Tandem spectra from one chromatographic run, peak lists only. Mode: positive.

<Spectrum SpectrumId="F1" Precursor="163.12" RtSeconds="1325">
<mz>87.46 92.03 97.96 99.06 101.04 102.85 112.54 119.05 124.97 130.56 132.55 137.06 137.56 137.94 138.95 139.56 140.99 146.97 148.56 150.56 150.97 151.07</mz>
<abundance>39 29 29 39 41 33 36 41 30 37 34 73 47 32 32 100 37 39 65 37 31 46</abundance>
</Spectrum>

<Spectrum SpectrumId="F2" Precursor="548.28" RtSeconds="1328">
<mz>124.08 133.08 134.41 177.12 184.43 188.10 203.36 206.71 212.13 220.72 233.79 314.18 318.44 323.85 344.43 347.93 440.85 515.35 526.50 544.79 547.94 548.27</mz>
<abundance>61 53 35 100 37 39 39 35 34 38 34 37 35 37 37 35 41 35 43 40 79 51</abundance>
</Spectrum>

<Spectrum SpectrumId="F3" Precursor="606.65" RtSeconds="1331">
<mz>90.85 124.08 133.09 147.96 166.09 188.60 199.12 206.77 210.12 213.11 222.46 229.81 287.17 298.14 338.51 341.47 360.55 375.20 580.32 604.64 606.66 606.97</mz>
<abundance>39 39 43 42 48 39 68 39 100 45 42 63 55 44 40 39 47 41 39 38 61 51</abundance>
</Spectrum>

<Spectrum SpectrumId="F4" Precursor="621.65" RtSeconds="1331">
<mz>102.07 124.08 133.09 164.10 168.11 177.11 199.13 210.12 210.62 265.47 270.16 293.67 301.15 314.19 337.00 338.41 352.41 368.69 536.33 619.80 621.31 621.66</mz>
<abundance>51 90 54 49 91 100 50 49 58 49 58 56 52 49 66 52 56 52 52 56 61 57</abundance>
</Spectrum>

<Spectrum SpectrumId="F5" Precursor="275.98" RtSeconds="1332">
<mz>60.12 118.98 152.95 154.02 156.98 162.94 167.00 184.34 198.93 199.00 201.06 214.91 216.94 232.93 234.00 234.95 237.47 251.09 252.96 253.93 261.42 274.28</mz>
<abundance>34 38 32 38 37 34 35 35 54 41 62 56 68 38 38 100 34 58 50 44 45 32</abundance>
</Spectrum>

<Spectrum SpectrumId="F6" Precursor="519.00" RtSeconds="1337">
<mz>124.08 146.60 155.10 177.11 193.05 196.95 243.65 250.91 320.18 357.17 391.52 402.46 408.31 433.81 461.80 480.81 480.84 498.49 498.98 507.50 508.75 509.98</mz>
<abundance>40 42 43 34 34 39 39 38 36 36 42 42 36 34 40 38 54 86 36 100 42 38</abundance>
</Spectrum>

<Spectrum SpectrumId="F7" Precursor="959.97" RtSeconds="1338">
<mz>102.07 117.10 130.25 146.10 165.08 166.09 179.10 184.42 212.15 243.65 265.16 406.18 518.43 560.83 608.74 702.67 796.52 801.69 804.22 851.20 916.62 959.97</mz>
<abundance>27 26 19 27 25 24 21 30 28 30 19 30 20 22 26 20 21 19 26 25 19 100</abundance>
</Spectrum>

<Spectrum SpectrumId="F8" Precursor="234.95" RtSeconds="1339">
<mz>51.67 63.80 134.95 150.99 152.65 168.93 175.62 178.93 185.93 186.93 191.93 198.55 198.93 200.95 201.44 205.45 209.95 216.94 216.95 216.95 234.95 235.21</mz>
<abundance>38 28 29 31 29 34 33 30 29 40 27 35 38 42 29 29 33 69 30 57 100 35</abundance>
</Spectrum>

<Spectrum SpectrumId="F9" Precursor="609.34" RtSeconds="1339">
<mz>128.59 144.58 155.11 166.10 177.11 177.62 187.10 188.10 207.79 221.13 229.81 232.64 265.16 315.18 325.17 351.94 355.84 376.61 406.30 452.59 606.97 609.34</mz>
<abundance>32 34 53 46 32 34 34 42 33 40 35 39 38 42 34 31 40 35 32 36 31 100</abundance>
</Spectrum>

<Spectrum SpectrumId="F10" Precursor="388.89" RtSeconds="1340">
<mz>219.08 236.91 243.40 269.92 277.84 280.89 282.87 284.89 293.88 305.88 307.90 319.90 328.37 328.89 336.87 339.89 347.86 364.90 366.93 367.25 369.38 389.25</mz>
<abundance>49 47 46 48 61 64 98 48 45 46 45 58 41 41 42 54 44 47 61 66 45 100</abundance>
</Spectrum>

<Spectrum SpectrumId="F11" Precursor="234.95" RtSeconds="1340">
<mz>116.93 116.95 120.95 122.98 139.06 142.99 145.10 152.95 160.90 164.93 180.99 184.98 192.98 198.93 200.86 203.01 209.53 220.54 222.97 223.93 229.09 234.95</mz>
<abundance>23 18 19 19 21 24 22 22 20 22 19 24 19 33 22 19 20 24 21 24 24 100</abundance>
</Spectrum>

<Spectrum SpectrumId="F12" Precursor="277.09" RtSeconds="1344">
<mz>89.57 106.04 142.05 152.95 176.98 180.95 193.90 216.61 216.94 230.10 233.08 234.95 235.95 236.95 243.93 248.94 252.96 253.93 253.96 257.97 276.95 277.09</mz>
<abundance>24 24 23 24 27 39 24 25 71 25 23 100 55 31 27 25 38 27 28 29 29 45</abundance>
</Spectrum>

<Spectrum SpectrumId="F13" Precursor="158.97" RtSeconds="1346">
<mz>82.12 89.49 102.75 106.96 108.96 115.97 116.47 116.98 124.97 126.57 130.56 133.98 134.02 134.94 138.05 140.96 142.97 142.99 143.98 146.50 150.94 156.97</mz>
<abundance>35 28 33 33 33 68 37 100 60 29 28 63 29 87 31 35 39 63 65 32 29 37</abundance>
</Spectrum>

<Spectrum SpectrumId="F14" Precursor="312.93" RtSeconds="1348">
<mz>108.09 157.97 177.16 209.92 218.91 229.89 233.06 258.90 258.93 264.93 269.93 276.90 277.89 280.47 287.80 287.93 290.90 294.92 296.92 301.95 312.92 313.15</mz>
<abundance>41 41 42 41 45 91 37 36 48 41 45 66 41 39 37 52 73 100 59 45 54 36</abundance>
</Spectrum>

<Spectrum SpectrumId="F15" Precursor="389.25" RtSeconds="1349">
<mz>122.42 163.08 258.94 266.94 268.40 290.92 301.43 312.86 319.54 330.89 338.98 339.40 347.91 351.94 356.90 357.87 362.79 364.91 365.52 376.94 389.08 389.26</mz>
<abundance>42 37 40 42 43 38 44 43 41 44 39 39 45 41 38 44 37 39 45 39 37 100</abundance>
</Spectrum>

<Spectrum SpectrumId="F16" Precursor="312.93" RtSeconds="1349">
<mz>93.07 196.63 197.00 212.91 221.93 230.93 236.96 237.09 242.45 256.46 258.90 263.89 268.39 272.99 276.91 290.89 291.79 294.91 295.92 298.13 308.91 313.16</mz>
<abundance>33 50 34 34 40 38 38 34 37 36 100 37 44 44 55 43 34 34 40 42 33 38</abundance>
</Spectrum>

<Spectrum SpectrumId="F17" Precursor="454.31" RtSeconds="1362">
<mz>177.10 230.92 253.09 290.89 310.85 328.97 333.88 349.84 350.86 351.89 354.35 359.87 360.12 362.87 365.28 368.90 369.38 389.85 394.13 404.84 433.49 454.31</mz>
<abundance>18 24 20 19 19 18 25 28 21 19 20 21 20 18 20 18 19 25 19 28 20 100</abundance>
</Spectrum>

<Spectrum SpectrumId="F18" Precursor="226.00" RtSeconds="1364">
<mz>66.73 101.94 120.96 133.97 134.94 160.53 165.97 174.98 175.93 184.97 185.93 190.63 192.07 193.05 196.11 200.10 200.95 204.59 207.14 208.99 212.11 226.23</mz>
<abundance>34 31 29 33 29 31 30 53 33 100 33 31 35 35 33 29 31 33 33 31 34 35</abundance>
</Spectrum>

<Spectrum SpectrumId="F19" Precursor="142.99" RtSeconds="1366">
<mz>84.51 97.97 98.86 102.02 103.95 105.05 115.97 121.55 121.97 124.98 126.99 130.55 130.95 131.57 131.97 132.17 133.98 134.97 135.07 137.05 142.99</mz>
<abundance>42 41 41 52 41 43 48 49 87 62 36 51 21 39 50 16 100 51 48 54 56</abundance>
</Spectrum>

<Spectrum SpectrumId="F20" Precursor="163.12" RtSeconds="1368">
<mz>101.03 109.02 110.04 115.97 121.55 122.05 128.05 128.55 130.56 131.05 131.84 137.06 138.05 138.55 139.56 142.98 143.49 148.42 148.57 149.07 149.56 151.49</mz>
<abundance>28 29 32 60 57 33 69 31 62 27 34 35 27 29 100 42 30 31 73 37 51 27</abundance>
</Spectrum>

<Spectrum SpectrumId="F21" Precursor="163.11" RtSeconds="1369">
<mz>76.98 106.97 110.04 112.46 120.05 121.55 121.61 124.97 128.05 128.44 128.55 130.56 133.98 137.06 138.55 138.99 139.46 139.56 140.06 142.99 148.56 149.55</mz>
<abundance>18 27 20 24 22 22 19 19 27 24 19 19 24 19 19 21 18 100 21 18 53 19</abundance>
</Spectrum>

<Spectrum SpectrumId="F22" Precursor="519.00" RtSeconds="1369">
<mz>306.96 311.40 357.67 382.01 395.50 415.85 434.81 446.85 451.49 456.79 494.77 498.50 498.57 498.65 498.97 500.15 507.50 507.54 508.50 510.05 517.29 518.99</mz>
<abundance>47 40 34 32 45 37 40 34 40 40 37 65 50 44 40 37 100 38 69 44 37 46</abundance>
</Spectrum>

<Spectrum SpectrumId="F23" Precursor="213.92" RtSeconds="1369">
<mz>84.33 107.00 118.98 124.98 125.99 133.78 142.99 143.98 151.93 153.14 154.97 160.03 163.11 169.93 169.99 174.98 176.95 177.40 177.53 180.13 200.94 213.96</mz>
<abundance>45 32 45 100 36 30 62 32 30 36 32 32 39 34 30 32 34 42 36 32 64 32</abundance>
</Spectrum>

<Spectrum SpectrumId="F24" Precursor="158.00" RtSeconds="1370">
<mz>55.45 88.95 97.97 106.97 106.99 115.97 116.47 116.93 116.98 124.97 125.97 126.06 126.57 133.98 136.05 142.96 143.48 144.49 145.49 146.51 152.95 154.97</mz>
<abundance>25 30 28 85 25 48 30 26 76 71 28 27 28 100 26 32 27 30 33 31 26 26</abundance>
</Spectrum>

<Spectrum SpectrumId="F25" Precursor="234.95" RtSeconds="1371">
<mz>45.13 95.38 113.06 133.98 134.94 151.10 165.93 168.92 173.93 175.93 178.78 181.04 186.94 187.51 194.06 199.51 201.01 204.93 211.45 214.06 218.94 234.95</mz>
<abundance>46 50 45 47 47 50 53 43 50 53 53 49 46 43 45 50 49 50 52 43 50 100</abundance>
</Spectrum>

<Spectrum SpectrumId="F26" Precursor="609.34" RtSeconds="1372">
<mz>102.07 203.19 224.11 247.09 258.82 273.34 323.84 347.90 448.90 464.88 465.89 470.85 477.98 489.48 513.29 526.67 550.46 550.76 553.08 591.09 607.33 609.35</mz>
<abundance>15 26 18 15 24 25 19 26 24 17 17 19 15 26 15 18 19 17 21 17 16 100</abundance>
</Spectrum>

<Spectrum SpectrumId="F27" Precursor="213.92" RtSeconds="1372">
<mz>115.97 125.98 126.98 131.09 133.98 134.48 135.97 142.98 143.99 148.44 156.98 163.97 167.95 170.97 174.97 179.95 189.04 190.48 193.95 193.97 200.95 206.93</mz>
<abundance>33 33 32 43 100 35 38 40 33 42 33 37 40 56 39 39 35 36 33 32 34 33</abundance>
</Spectrum>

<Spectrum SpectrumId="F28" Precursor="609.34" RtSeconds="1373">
<mz>168.11 176.94 184.44 187.60 199.08 227.42 285.14 309.98 354.83 366.70 369.01 373.94 428.85 436.92 446.87 467.85 479.49 560.80 561.79 562.04 607.62 609.34</mz>
<abundance>35 31 43 37 31 45 41 31 34 31 32 41 31 33 35 29 31 31 33 45 29 100</abundance>
</Spectrum>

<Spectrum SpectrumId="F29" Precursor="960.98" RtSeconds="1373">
<mz>434.33 517.22 658.44 734.69 745.68 765.70 774.15 795.64 870.16 877.60 884.61 886.86 895.19 913.93 920.47 927.60 943.59 949.02 958.00 958.10 959.01 960.98</mz>
<abundance>48 48 34 47 36 41 41 52 53 73 55 64 66 47 39 38 59 42 39 58 58 100</abundance>
</Spectrum>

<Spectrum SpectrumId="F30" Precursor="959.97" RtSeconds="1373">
<mz>96.76 702.73 715.95 761.68 776.59 779.68 783.36 785.09 852.67 853.04 858.00 870.57 879.99 924.64 925.57 934.57 946.64 951.02 957.95 957.99 959.96 960.07</mz>
<abundance>21 14 19 14 14 14 18 16 15 14 17 16 14 10 12 17 8 9 12 11 100 14</abundance>
</Spectrum>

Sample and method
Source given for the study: mouse
Mass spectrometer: maXis
Data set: Autism MIA mouse model 20140808
